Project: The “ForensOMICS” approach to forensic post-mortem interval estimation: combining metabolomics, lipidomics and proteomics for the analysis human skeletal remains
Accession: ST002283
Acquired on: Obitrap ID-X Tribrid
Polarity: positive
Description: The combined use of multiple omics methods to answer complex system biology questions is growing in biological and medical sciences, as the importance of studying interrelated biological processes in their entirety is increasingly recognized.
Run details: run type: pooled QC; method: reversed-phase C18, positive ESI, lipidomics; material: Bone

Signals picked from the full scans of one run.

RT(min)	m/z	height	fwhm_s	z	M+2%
9.02	795.6097	2.2e6	8	1	-
9.02	798.6785	2.2e6	6	-	-
9.02	710.5926	1.9e6	10	1	-
9.02	728.6393	1.5e6	3	-	-
9.02	519.3771	1.5e6	6	-	-
9.02	910.7696	1.5e6	6	-	-
9.02	902.6276	1.3e6	7	-	-
9.02	855.7424	1.2e6	5	-	-
9.02	956.7859	1.2e6	9	-	-
9.02	855.6672	1.1e6	16	-	-
9.02	757.0355	1.1e6	26	-	-
9.02	612.7607	1.1e6	15	-	-
9.02	564.3584	9.9e5	3	-	-
9.02	841.5225	9.5e5	10	-	-
9.02	839.7011	9.5e5	5	-	-
9.02	552.3517	8.8e5	8	-	-
9.02	540.4104	8.8e5	72	-	-
9.02	756.6661	8.7e5	5	-	-
9.02	967.6630	8.7e5	10	-	-
9.02	1056.2749	8.6e5	6	1	-
9.02	775.6049	8.6e5	3	-	-
9.02	884.7534	8.5e5	8	-	-
9.02	665.7966	8.4e5	12	-	-
9.02	628.4627	8.4e5	9	-	-
9.02	929.7597	8.3e5	4	-	-
9.02	581.7027	7.9e5	5	-	-
9.02	552.4833	7.9e5	3	-	-
9.02	496.3846	7.9e5	7	-	-
9.02	680.8059	7.7e5	19	-	-
9.02	761.5881	7.6e5	3	-	-
9.02	634.6130	7.6e5	3	-	-
9.02	936.8216	7.2e5	3	-	-
9.02	523.3360	6.7e5	7	-	-
9.02	557.4443	6.4e5	27	-	-
9.02	983.7969	6.2e5	3	-	-
9.02	716.5516	5.8e5	18	-	-
9.02	380.3378	5.3e5	15	-	-
9.02	572.9335	5.2e5	5	-	-
9.02	747.5654	5.2e5	13	-	-
9.03	852.6891	7.7e5	11	-	-
9.03	554.3932	6.4e5	9	-	-
9.03	762.6248	6.4e5	10	-	-
9.03	926.7111	5.4e5	4	-	-
9.04	567.0271	6.9e5	24	3	-
9.04	493.6504	5.7e5	5	-	-
9.05	736.6084	1.8e6	12	-	-
9.06	643.9077	1.0e6	6	-	-
9.06	962.8354	9.3e5	17	1	-
9.06	937.7900	6.5e5	4	-	-
9.06	582.0367	6.1e5	5	-	-
9.06	363.3107	5.9e5	23	-	-
9.06	959.8079	5.5e5	3	-	-
9.07	914.7589	1.0e6	16	-	-
9.07	442.3376	5.7e5	12	-	-
9.08	808.7010	1.8e6	4	-	-
9.08	866.0972	1.7e6	3	-	-
9.08	971.7541	1.6e6	18	-	-
9.08	735.0224	1.0e6	7	-	-
9.08	819.5100	9.8e5	20	-	-
9.08	799.6040	9.6e5	3	-	-
9.08	982.7883	9.5e5	25	-	-
9.08	737.6119	8.9e5	9	-	-
9.08	860.7335	8.4e5	3	-	-
9.08	995.8300	7.7e5	19	-	-
9.08	506.3925	7.6e5	4	-	-
9.08	628.4990	7.6e5	29	-	-
9.08	741.6425	7.3e5	5	-	-
9.08	726.6232	6.9e5	5	-	-
9.08	957.7882	6.9e5	5	-	-
9.08	834.7168	6.6e5	12	-	-
9.08	946.6532	6.1e5	15	-	-
9.08	712.6059	5.9e5	10	-	-
9.08	642.1116	5.9e5	2	-	-
9.10	539.7179	7.5e5	6	-	-
9.10	815.6322	7.2e5	4	-	-
9.12	662.5717	1.2e6	7	1	-
9.12	656.5304	8.1e5	15	-	-
9.12	867.7095	7.1e5	17	-	-
9.12	627.1017	6.3e5	35	-	-
9.12	936.7842	6.0e5	7	-	-
9.12	689.5226	5.1e5	3	-	-
9.12	750.6240	9.9e5	12	1	-
9.12	725.6114	5.4e5	6	-	-
9.13	771.6522	1.8e6	5	1	-
9.13	799.6828	1.1e6	12	-	-
9.13	816.6740	1.0e6	6	-	-
9.13	885.7147	6.9e5	31	1	-
9.13	864.7269	6.4e5	15	-	-
9.14	757.6373	2.2e6	5	1	-
9.14	739.6272	1.8e6	10	-	-
9.14	942.7876	1.3e6	18	-	-
9.14	866.5987	9.5e5	3	-	-
9.14	1170.8551	8.5e5	20	-	-
9.14	967.6635	8.0e5	15	-	-
9.14	931.6346	7.8e5	11	-	-
9.14	893.7245	6.7e5	10	-	-
9.15	728.6397	8.2e5	5	-	-
9.15	685.4990	7.1e5	5	-	-
9.16	888.1103	1.1e6	24	-	-
9.16	954.8219	8.6e5	6	-	-
